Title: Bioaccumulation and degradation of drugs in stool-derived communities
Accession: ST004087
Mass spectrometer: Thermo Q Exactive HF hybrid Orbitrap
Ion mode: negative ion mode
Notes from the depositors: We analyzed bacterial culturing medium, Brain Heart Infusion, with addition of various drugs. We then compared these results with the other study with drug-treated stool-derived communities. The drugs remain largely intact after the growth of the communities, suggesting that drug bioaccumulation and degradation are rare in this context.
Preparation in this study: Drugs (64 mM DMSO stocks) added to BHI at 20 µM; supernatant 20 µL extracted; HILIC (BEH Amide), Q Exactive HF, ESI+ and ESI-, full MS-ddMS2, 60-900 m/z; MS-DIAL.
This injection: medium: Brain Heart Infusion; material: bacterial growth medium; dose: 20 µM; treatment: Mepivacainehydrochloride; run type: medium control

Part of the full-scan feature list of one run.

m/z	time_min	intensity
352.151	2.58	1.9e5
99.008	2.58	1.7e5
129.018	2.59	1.5e6
440.252	2.59	1.4e6
85.028	2.59	1.4e6
328.115	2.59	1.3e6
186.040	2.59	1.1e6
301.152	2.59	1.1e6
344.183	2.59	1.1e6
112.011	2.59	9.8e5
583.310	2.59	8.2e5
275.089	2.59	6.0e5
470.189	2.59	5.7e5
280.989	2.59	5.3e5
264.110	2.59	4.1e5
259.007	2.59	4.1e5
110.987	2.59	4.0e5
213.001	2.59	3.0e5
177.040	2.60	1.2e6
666.348	2.60	1.2e6
205.065	2.60	9.5e5
191.763	2.60	7.2e5
190.280	2.60	7.1e5
405.029	2.60	4.2e5
191.972	2.60	3.6e5
439.220	2.60	3.0e5
188.092	2.61	1.3e6
640.332	2.61	1.0e6
353.157	2.61	7.2e5
228.063	2.61	6.7e5
292.131	2.61	5.2e5
435.200	2.61	5.1e5
774.333	2.61	4.8e5
704.310	2.61	4.6e5
132.066	2.61	3.9e5
121.029	2.61	3.6e5
343.199	2.61	2.9e5
447.192	2.61	9.3e5
302.172	2.61	7.4e5
129.102	2.61	5.0e5
286.105	2.61	4.5e5
104.034	2.61	4.3e5
333.973	2.61	2.0e5
147.040	2.61	1.7e5
174.090	2.61	1.7e5
469.205	2.61	1.6e5
413.205	2.61	1.5e5
576.235	2.62	6.8e5
261.073	2.62	5.5e5
159.040	2.62	3.5e5
199.072	2.62	3.0e5
283.055	2.62	2.7e5
233.078	2.62	2.2e5
399.273	2.62	2.1e5
327.118	2.62	1.9e5
141.066	2.62	1.9e5
311.050	2.62	1.6e5
117.074	2.62	1.4e5
431.142	2.63	1.2e6
475.205	2.63	7.8e5
351.105	2.63	7.3e5
329.060	2.63	4.4e5
433.194	2.63	4.2e5
407.167	2.63	3.1e5
64.783	2.63	2.8e5
373.123	2.63	2.8e5
64.782	2.63	2.4e5
473.153	2.63	2.3e5
153.066	2.63	2.1e5
359.055	2.63	1.7e5
402.150	2.63	1.4e5
275.071	2.63	7.5e5
576.271	2.63	4.1e5
854.429	2.63	4.0e5
250.095	2.63	3.5e5
406.183	2.63	2.8e5
301.131	2.63	2.2e5
365.157	2.63	1.6e5
124.040	2.63	1.5e5
331.113	2.64	5.1e5
435.247	2.64	4.7e5
364.199	2.64	2.4e5
277.123	2.64	2.0e5
146.938	2.64	1.5e5
278.115	2.64	1.5e5
146.082	2.64	1.3e5
395.131	2.65	8.1e5
355.199	2.65	5.8e5
242.126	2.65	4.2e5
439.194	2.65	3.3e5
163.024	2.65	3.0e5
315.094	2.65	1.0e6
436.157	2.65	9.9e5
117.018	2.65	6.3e5
191.002	2.65	5.4e5
178.384	2.65	4.0e5
179.730	2.65	3.9e5
353.049	2.65	3.6e5
171.040	2.65	3.6e5
219.051	2.65	3.0e5
187.072	2.65	3.0e5
202.035	2.65	2.6e5
415.140	2.65	2.6e5
202.072	2.65	2.5e5
223.028	2.65	2.3e5
251.077	2.65	1.5e5
438.210	2.66	1.5e6
348.124	2.66	1.4e6
412.221	2.66	1.4e6
156.066	2.66	1.4e6
316.115	2.66	1.3e6
278.981	2.66	1.2e6
227.104	2.66	1.1e6
229.046	2.66	1.1e6
281.114	2.66	9.8e5
387.061	2.66	9.5e5
329.183	2.66	8.8e5
383.167	2.66	7.3e5
354.141	2.66	7.2e5
424.032	2.66	7.0e5
131.034	2.66	6.7e5
130.061	2.66	6.6e5
358.125	2.66	5.4e5
144.030	2.66	4.3e5
454.205	2.66	4.2e5
333.016	2.66	3.4e5
401.204	2.66	3.3e5
218.103	2.66	3.0e5
89.781	2.66	3.0e5
376.137	2.66	2.9e5
447.210	2.66	2.9e5
443.215	2.66	2.8e5
398.204	2.66	2.3e5
233.155	2.66	2.0e5
278.125	2.67	1.4e6
360.178	2.67	1.4e6
410.131	2.67	1.1e6
196.072	2.67	1.1e6
626.298	2.67	1.1e6
330.077	2.67	9.6e5
458.189	2.67	8.3e5
262.087	2.67	7.8e5
522.231	2.67	7.4e5
498.231	2.67	6.5e5
130.050	2.67	6.4e5
399.189	2.67	6.0e5
265.094	2.67	5.7e5
314.100	2.67	5.3e5
332.183	2.67	5.2e5
284.045	2.67	4.9e5
338.136	2.67	4.9e5
243.018	2.67	4.8e5
431.215	2.67	4.7e5
417.200	2.67	4.3e5
367.105	2.67	4.2e5
131.045	2.67	4.2e5
89.779	2.67	3.7e5
310.097	2.67	3.5e5
245.078	2.67	3.3e5
410.179	2.67	3.1e5
476.237	2.67	2.7e5
436.193	2.67	2.7e5
272.089	2.67	2.7e5
529.263	2.67	2.7e5
245.047	2.67	2.6e5
261.088	2.67	2.5e5
317.098	2.67	2.4e5
185.006	2.67	2.4e5
221.066	2.67	2.3e5
218.067	2.67	2.3e5
326.125	2.67	2.3e5
486.257	2.67	2.2e5
393.152	2.67	2.0e5
302.562	2.67	1.8e5
456.247	2.67	1.8e5
72.992	2.67	1.3e5
504.148	2.67	1.4e6
315.168	2.67	1.3e6
279.099	2.67	1.2e6
525.232	2.67	1.2e6
470.152	2.67	1.0e6
560.240	2.67	8.4e5
209.066	2.67	8.3e5
284.136	2.67	6.8e5
446.142	2.67	6.4e5
187.941	2.67	6.3e5
484.215	2.67	5.3e5
371.267	2.67	4.6e5
357.251	2.67	4.4e5
375.189	2.67	4.0e5
232.932	2.67	4.0e5
298.070	2.67	4.0e5
283.152	2.67	3.5e5
351.087	2.67	2.7e5
234.062	2.67	2.5e5
385.173	2.67	2.3e5
473.225	2.67	2.2e5
306.113	2.67	2.2e5
294.053	2.67	2.0e5
502.253	2.67	1.8e5
